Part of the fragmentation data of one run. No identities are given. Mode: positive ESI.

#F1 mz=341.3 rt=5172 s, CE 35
mz,Rel. Int.
121.0,5
135.0,6
149.0,3
187.0,2
231.1,2
245.2,4
247.1,8
299.3,3
305.3,5
323.2,100
341.0,2

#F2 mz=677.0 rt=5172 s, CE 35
mz,Rel. Int.
265.2,23
315.1,22
425.3,21
429.7,31
482.3,16
540.7,15
543.7,15
549.2,23
581.1,18
587.5,16
589.8,30
613.2,21
616.3,23
641.3,19
643.6,29
658.2,38
659.0,46
659.7,100

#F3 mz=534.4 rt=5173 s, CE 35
mz,Rel. Int.
283.2,37
284.2,35
310.6,28
336.4,60
355.0,28
375.1,44
391.1,22
402.3,44
432.2,37
443.7,21
453.0,22
476.5,23
491.5,91
492.3,51
492.9,50
515.4,28
516.4,100
517.4,28

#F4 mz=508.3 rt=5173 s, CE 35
mz,Rel. Int.
184.0,21
185.1,10
363.3,3
419.3,3
450.3,2
485.8,5
491.3,100

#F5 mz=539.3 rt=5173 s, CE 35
mz,Rel. Int.
203.0,12
259.2,27
281.5,13
283.4,30
299.9,21
309.2,23
327.3,18
333.4,14
341.2,13
377.4,15
409.2,17
419.3,23
431.4,23
481.3,40
495.3,27
505.5,15
521.5,100
522.5,35

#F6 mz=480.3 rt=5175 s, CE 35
mz,Rel. Int.
193.6,2
279.5,2
307.3,3
339.4,67
362.6,2
380.2,2
403.6,3
416.0,3
419.1,4
421.3,3
430.9,2
435.5,5
462.1,100

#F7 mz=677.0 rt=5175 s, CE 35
mz,Rel. Int.
195.9,27
323.2,30
346.5,26
366.9,33
371.1,25
392.1,25
427.1,29
432.5,31
475.6,40
489.6,35
517.5,30
541.2,70
573.6,72
581.3,35
631.3,29
646.3,26
658.4,100
660.7,31

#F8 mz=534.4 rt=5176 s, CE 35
mz,Rel. Int.
179.1,31
237.0,34
299.3,30
312.0,21
336.2,48
351.4,22
354.5,100
390.4,43
393.3,21
444.1,82
445.6,29
474.1,41
488.4,31
493.2,88
498.3,74
499.0,43
517.1,54
524.5,50

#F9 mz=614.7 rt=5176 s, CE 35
mz,Rel. Int.
229.2,24
307.2,24
442.4,24
483.1,32
526.2,46
533.4,21
537.4,55
540.5,27
545.4,21
550.6,63
566.2,37
568.5,37
576.1,22
578.5,28
579.2,38
596.0,100
597.1,36
597.8,71

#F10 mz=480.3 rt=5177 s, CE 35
mz,Rel. Int.
153.0,3
339.4,85
358.8,2
364.5,2
419.1,8
420.5,5
445.2,3
449.1,2
462.2,100
463.4,3
473.4,3

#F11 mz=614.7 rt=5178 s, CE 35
mz,Rel. Int.
285.1,20
362.2,28
393.1,26
399.3,18
440.0,20
452.3,24
461.2,13
488.1,18
493.9,16
533.5,14
549.7,16
555.0,31
571.4,12
577.8,13
579.1,60
582.6,15
583.2,17
596.4,100

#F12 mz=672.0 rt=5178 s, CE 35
mz,Rel. Int.
239.0,17
283.4,21
383.3,18
425.5,25
457.3,22
469.0,20
495.1,20
505.2,30
517.3,29
537.2,20
548.8,24
579.7,18
583.3,17
595.2,35
619.0,19
637.0,26
643.0,30
653.4,100

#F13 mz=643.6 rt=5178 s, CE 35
mz,Rel. Int.
279.2,42
309.2,93
351.2,36
353.1,41
355.9,43
370.7,71
375.3,69
385.0,36
405.2,43
413.0,58
421.2,50
431.1,36
532.3,38
579.4,51
594.6,40
607.4,51
625.5,100
626.6,90

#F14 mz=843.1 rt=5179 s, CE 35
mz,Rel. Int.
298.2,66
451.2,38
511.2,55
553.6,20
566.4,35
649.5,31
650.7,29
663.0,37
682.0,29
699.4,45
736.8,22
747.7,24
761.0,24
768.6,25
806.7,23
808.3,78
824.5,100
825.8,33

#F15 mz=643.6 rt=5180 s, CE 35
mz,Rel. Int.
308.3,16
335.4,31
349.2,18
356.0,24
389.3,19
397.1,15
486.0,31
490.2,23
499.0,26
554.1,17
555.4,18
590.5,17
597.0,26
607.0,22
607.9,22
611.3,18
625.2,100
626.7,15

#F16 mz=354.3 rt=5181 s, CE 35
mz,Rel. Int.
111.0,3
295.2,5
309.3,2
313.2,100
331.1,34
336.2,22
337.2,4

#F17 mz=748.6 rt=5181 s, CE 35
mz,Rel. Int.
321.1,92
449.3,28
577.3,57
599.4,23
604.1,28
618.1,100
620.2,32
635.1,23
660.5,77
663.6,28
664.4,42
668.3,24
684.9,51
712.4,44
716.3,56
720.0,39
729.9,62
730.6,49

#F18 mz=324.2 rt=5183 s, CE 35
mz,Rel. Int.
212.0,4
268.1,100
306.2,2

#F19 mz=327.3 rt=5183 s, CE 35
mz,Rel. Int.
97.0,2
128.9,2
154.8,2
169.9,3
213.1,2
214.0,4
227.2,4
228.2,2
249.1,3
250.2,6
282.3,6
292.1,6
297.1,3
300.3,4
310.2,100

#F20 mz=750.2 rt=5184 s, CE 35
mz,Rel. Int.
307.3,46
309.5,57
361.3,55
412.4,76
423.9,44
450.2,49
459.3,35
462.0,72
507.3,51
521.3,58
654.3,66
661.4,50
703.4,37
718.3,38
726.2,60
731.3,96
732.8,100
733.5,41

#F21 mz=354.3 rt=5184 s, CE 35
mz,Rel. Int.
295.2,7
308.1,3
313.2,100
318.2,3
331.0,32
336.3,20

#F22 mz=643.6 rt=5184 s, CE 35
mz,Rel. Int.
330.0,25
335.5,51
336.4,24
349.0,44
357.8,16
420.1,16
494.2,21
497.3,32
530.7,21
542.3,19
555.4,24
557.4,18
562.6,21
570.3,36
576.2,17
578.9,25
597.1,32
625.3,100

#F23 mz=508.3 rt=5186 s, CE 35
mz,Rel. Int.
184.0,37
490.4,100
491.9,2

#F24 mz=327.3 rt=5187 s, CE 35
mz,Rel. Int.
128.8,3
129.9,4
144.0,2
200.2,3
213.1,2
214.1,3
228.0,4
249.2,2
250.2,5
279.2,2
282.2,6
292.2,6
297.2,2
310.2,100

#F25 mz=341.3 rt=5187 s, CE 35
mz,Rel. Int.
121.0,2
185.1,2
247.2,2
301.2,3
307.3,7
325.2,100

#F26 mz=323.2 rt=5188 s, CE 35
mz,Rel. Int.
212.0,3
268.1,100

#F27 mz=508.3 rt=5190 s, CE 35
mz,Rel. Int.
184.1,31
490.4,100

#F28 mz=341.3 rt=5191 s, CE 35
mz,Rel. Int.
109.0,2
123.0,2
307.2,7
325.2,100

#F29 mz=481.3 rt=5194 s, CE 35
mz,Rel. Int.
229.0,2
266.2,3
309.3,4
337.4,2
339.3,6
340.3,40
379.3,2
381.4,2
420.3,4
421.5,2
435.0,4
462.2,8
463.2,100
472.3,4

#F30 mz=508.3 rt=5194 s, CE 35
mz,Rel. Int.
171.0,2
184.0,37
400.4,2
420.2,2
463.1,2
464.5,2
477.1,5
488.9,2
490.4,100

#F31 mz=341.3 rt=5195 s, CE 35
mz,Rel. Int.
136.8,3
175.0,2
185.1,2
247.2,4
307.3,7
325.2,100

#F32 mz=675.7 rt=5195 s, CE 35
mz,Rel. Int.
210.7,13
235.1,16
249.3,16
279.3,14
309.2,17
337.0,32
343.5,12
468.4,12
494.1,14
527.2,20
531.1,14
545.5,22
575.5,22
590.7,14
632.4,16
657.5,100
658.6,34
666.1,22

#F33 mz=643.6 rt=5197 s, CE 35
mz,Rel. Int.
296.9,55
307.6,43
313.3,63
323.2,49
335.4,48
357.2,40
385.2,96
437.1,52
525.3,78
555.5,42
585.7,100
596.9,57
607.0,76
611.0,57
617.7,41
625.3,56
626.5,87
634.8,80

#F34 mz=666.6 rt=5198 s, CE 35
mz,Rel. Int.
201.2,21
247.2,16
324.3,38
327.2,14
377.5,16
383.5,21
410.3,18
514.8,44
554.3,18
578.1,16
607.3,55
609.4,16
610.4,58
611.1,26
620.3,25
621.2,31
630.7,24
648.6,100

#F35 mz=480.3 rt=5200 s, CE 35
mz,Rel. Int.
339.3,79
419.1,6
462.1,100

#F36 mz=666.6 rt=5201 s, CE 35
mz,Rel. Int.
285.2,16
297.0,18
339.5,22
375.8,20
436.3,24
485.6,16
516.8,18
535.2,16
561.1,26
584.9,23
599.5,19
603.3,41
608.4,21
610.0,100
623.5,17
630.5,42
642.6,17
648.4,65

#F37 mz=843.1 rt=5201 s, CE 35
mz,Rel. Int.
267.1,51
400.1,28
434.0,26
482.4,29
500.5,22
565.1,18
583.4,28
615.7,62
673.0,41
750.5,28
771.4,19
777.6,38
778.2,26
784.5,26
798.2,52
806.9,77
824.2,100
824.9,79

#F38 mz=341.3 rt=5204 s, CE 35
mz,Rel. Int.
121.0,6
135.0,4
149.0,2
245.1,4
247.2,9
299.2,2
305.2,4
323.2,100

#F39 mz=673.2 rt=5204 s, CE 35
mz,Rel. Int.
272.9,29
307.2,34
310.5,44
334.5,31
438.6,64
463.0,28
486.8,26
501.1,36
525.6,55
543.8,48
545.9,30
558.4,27
578.1,35
618.4,27
628.3,38
641.4,72
654.8,96
655.5,100

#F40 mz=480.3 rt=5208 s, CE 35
mz,Rel. Int.
308.3,3
339.3,77
395.1,3
399.5,2
419.2,8
434.5,3
462.3,100
471.0,2

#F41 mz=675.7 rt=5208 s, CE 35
mz,Rel. Int.
235.9,28
255.4,25
397.7,54
454.0,32
477.9,30
551.6,43
608.5,71
610.2,48
615.5,25
616.1,36
617.4,29
619.7,30
631.8,72
637.1,32
638.7,100
643.1,64
647.2,92
657.6,78

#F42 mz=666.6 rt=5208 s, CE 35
mz,Rel. Int.
259.4,19
266.4,15
352.0,14
393.5,18
446.2,23
514.2,24
534.8,17
553.4,14
554.2,51
609.7,14
610.5,13
632.1,24
634.4,19
635.5,58
638.6,18
647.8,100
648.8,31
650.2,46

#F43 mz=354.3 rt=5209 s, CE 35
mz,Rel. Int.
295.3,8
308.4,4
313.2,100
318.7,2
331.0,39
336.2,22
337.2,3

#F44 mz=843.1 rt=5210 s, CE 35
mz,Rel. Int.
289.1,40
426.3,100
443.2,30
473.2,20
517.5,49
539.3,34
574.1,33
588.4,35
619.3,20
687.3,27
696.6,39
700.6,84
735.2,40
776.3,38
783.8,28
798.4,44
823.8,36
824.8,95

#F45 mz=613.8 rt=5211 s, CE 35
mz,Rel. Int.
237.2,30
266.2,36
287.1,35
315.4,27
351.2,29
365.2,28
371.9,43
425.0,30
451.4,60
466.0,29
499.0,40
523.8,36
539.6,56
546.4,34
553.4,43
567.5,52
595.4,100
596.3,89

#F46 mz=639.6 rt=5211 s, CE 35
mz,Rel. Int.
367.3,21
369.9,18
371.3,29
387.2,64
388.8,32
389.4,42
392.4,21
407.0,33
449.2,16
477.1,14
489.1,16
578.6,22
579.5,17
604.0,39
611.8,30
616.7,19
618.9,15
621.4,100

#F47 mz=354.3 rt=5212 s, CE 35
mz,Rel. Int.
295.2,8
312.7,5
313.3,100
318.0,2
331.1,39
336.2,26
337.0,3

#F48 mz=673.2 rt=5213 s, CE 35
mz,Rel. Int.
216.9,41
233.3,35
251.3,54
290.9,45
350.4,41
380.6,41
390.5,47
411.5,70
436.2,28
529.2,46
532.1,43
587.3,52
623.3,38
636.4,50
637.7,43
643.1,37
654.3,70
655.3,100

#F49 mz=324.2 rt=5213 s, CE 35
mz,Rel. Int.
212.1,2
268.1,100
306.2,2

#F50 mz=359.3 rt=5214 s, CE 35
mz,Rel. Int.
107.0,2
120.9,3
134.9,3
183.2,2
187.2,3
189.1,2
224.7,3
245.3,3
247.1,10
251.2,15
265.2,11
271.2,3
310.2,3
315.2,2
317.3,3
323.2,4
341.2,100
342.1,5

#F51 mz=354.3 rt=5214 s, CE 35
mz,Rel. Int.
267.0,2
295.1,4
313.1,100
331.0,39
336.1,17

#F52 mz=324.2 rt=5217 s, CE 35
mz,Rel. Int.
212.1,2
268.1,100

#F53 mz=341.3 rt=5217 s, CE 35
mz,Rel. Int.
108.9,2
122.9,2
307.3,5
325.2,100

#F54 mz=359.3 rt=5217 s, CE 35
mz,Rel. Int.
181.0,2
247.2,4
251.2,19
265.2,18
271.0,6
285.3,2
310.1,2
313.2,4
317.7,4
323.2,5
341.1,100
342.1,8

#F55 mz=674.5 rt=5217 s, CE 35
mz,Rel. Int.
253.2,27
308.5,21
332.9,27
502.2,27
514.5,39
519.8,22
532.0,35
535.2,28
560.1,28
561.1,48
576.4,39
589.3,24
611.0,56
616.2,36
623.1,51
625.5,31
636.0,20
656.9,100

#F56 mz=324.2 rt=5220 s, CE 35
mz,Rel. Int.
212.1,4
268.1,100
306.2,2

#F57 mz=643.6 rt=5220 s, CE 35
mz,Rel. Int.
300.9,52
335.5,72
336.4,80
404.4,33
415.4,27
445.7,23
464.0,25
483.1,39
485.4,29
495.6,35
502.4,35
555.4,38
569.2,26
604.5,31
607.3,47
608.2,36
609.2,23
625.4,100

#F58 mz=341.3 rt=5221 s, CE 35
mz,Rel. Int.
108.9,3
174.9,3
249.1,3
301.5,3
307.2,7
325.2,100

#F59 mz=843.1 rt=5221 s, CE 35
mz,Rel. Int.
253.0,18
471.8,100
606.0,19
635.3,56
700.3,53
708.3,22
717.1,26
718.5,31
742.3,28
754.7,29
761.9,17
782.4,32
785.7,35
792.0,47
798.6,20
807.0,45
809.5,17
815.3,43

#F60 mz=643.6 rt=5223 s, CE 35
mz,Rel. Int.
267.2,19
305.4,20
335.4,100
336.7,24
397.2,23
401.4,17
419.1,28
432.3,23
529.4,41
553.1,22
571.1,21
585.2,27
597.0,37
602.0,18
603.6,18
607.1,25
610.9,17
611.7,25

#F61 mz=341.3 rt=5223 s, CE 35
mz,Rel. Int.
109.0,3
110.9,2
121.0,2
123.0,2
135.0,3
175.0,3
247.2,4
249.1,2
297.1,2
301.4,3
307.2,10
325.2,100

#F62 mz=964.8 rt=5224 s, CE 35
mz,Rel. Int.
419.3,36
423.0,14
589.4,36
715.6,27
734.5,34
801.2,18
899.7,74
906.0,48
929.3,100
946.2,13

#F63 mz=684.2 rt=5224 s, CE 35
mz,Rel. Int.
221.1,4
281.0,7
325.0,6
341.0,50
355.1,14
379.1,3
429.0,100
450.2,3
451.2,4
530.3,4
572.6,3
583.3,3
608.4,3
621.4,5
642.7,3
649.6,3
652.6,3
665.6,5

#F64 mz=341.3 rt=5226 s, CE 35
mz,Rel. Int.
120.9,4
134.9,7
143.0,2
149.0,2
173.0,4
182.9,3
245.1,3
247.2,7
295.2,3
299.1,2
305.3,4
323.2,100

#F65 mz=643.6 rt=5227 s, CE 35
mz,Rel. Int.
281.4,24
331.1,20
335.4,73
336.4,37
361.2,20
363.2,21
379.6,22
397.4,19
413.3,23
430.2,16
456.9,24
464.5,24
578.8,16
597.1,33
599.3,17
607.1,22
608.4,22
625.4,100

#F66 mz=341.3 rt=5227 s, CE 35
mz,Rel. Int.
120.9,3
173.0,3
246.3,3
248.3,8
296.3,2
300.8,5
306.2,3
311.1,2
314.1,2
324.2,100
325.2,3

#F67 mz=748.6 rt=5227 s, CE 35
mz,Rel. Int.
269.4,28
301.4,30
323.4,30
346.8,37
373.3,39
473.2,39
477.5,23
489.7,23
514.4,30
587.2,88
592.0,28
636.0,33
674.1,54
689.1,21
705.5,30
730.0,100
731.2,78
748.7,49

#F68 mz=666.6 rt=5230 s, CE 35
mz,Rel. Int.
201.1,24
407.3,61
426.4,30
476.0,41
486.3,38
488.9,30
503.7,33
507.0,47
534.1,26
554.4,70
575.9,28
591.1,64
609.2,31
609.9,55
621.0,24
646.2,29
647.8,100
648.5,92

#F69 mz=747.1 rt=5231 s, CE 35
mz,Rel. Int.
221.2,62
295.1,48
403.3,37
451.2,91
453.2,86
500.2,41
558.7,34
611.2,53
615.5,46
622.0,93
624.8,43
680.6,60
687.8,40
692.9,87
711.2,41
712.7,36
728.1,100
730.5,35

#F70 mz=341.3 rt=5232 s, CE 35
mz,Rel. Int.
120.9,5
135.0,6
149.1,2
173.1,2
183.1,3
245.1,4
247.3,9
299.2,2
305.2,4
323.2,100

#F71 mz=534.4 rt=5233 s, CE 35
mz,Rel. Int.
183.0,57
262.2,29
265.2,29
269.2,39
283.6,62
337.3,29
355.3,43
383.1,45
397.3,33
407.2,28
420.7,24
430.2,30
449.2,42
476.3,51
484.8,39
488.8,82
516.4,100
517.0,54

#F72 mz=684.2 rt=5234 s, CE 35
mz,Rel. Int.
220.8,4
223.0,4
281.2,5
294.3,5
325.0,5
341.0,46
346.2,4
355.0,20
358.5,4
383.1,4
429.0,100
522.3,4
553.3,4
570.1,9
609.1,4
665.2,7
666.3,15
667.9,4

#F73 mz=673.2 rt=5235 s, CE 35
mz,Rel. Int.
253.3,26
350.4,38
419.4,24
452.3,26
457.2,28
499.7,23
500.5,20
550.0,17
572.6,30
573.5,26
575.3,28
583.5,30
628.2,32
634.5,19
639.4,18
650.2,28
654.5,100
655.5,46

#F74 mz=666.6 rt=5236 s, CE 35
mz,Rel. Int.
225.1,41
241.0,50
253.3,85
309.3,96
368.2,39
379.3,54
524.6,80
547.2,99
554.3,61
563.3,61
584.1,43
593.2,67
610.5,86
621.9,84
623.3,42
637.1,100
648.6,85
649.3,92

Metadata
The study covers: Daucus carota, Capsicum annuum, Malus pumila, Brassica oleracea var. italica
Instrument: LTQ-FT (Thermo Fisher Scientific)
This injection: isolate: KDRI2022_SE62_KP012; organism: Allium cepa; tissue: peeled bulb
Title: LC-MS analysis of 15 vegetables and fruits
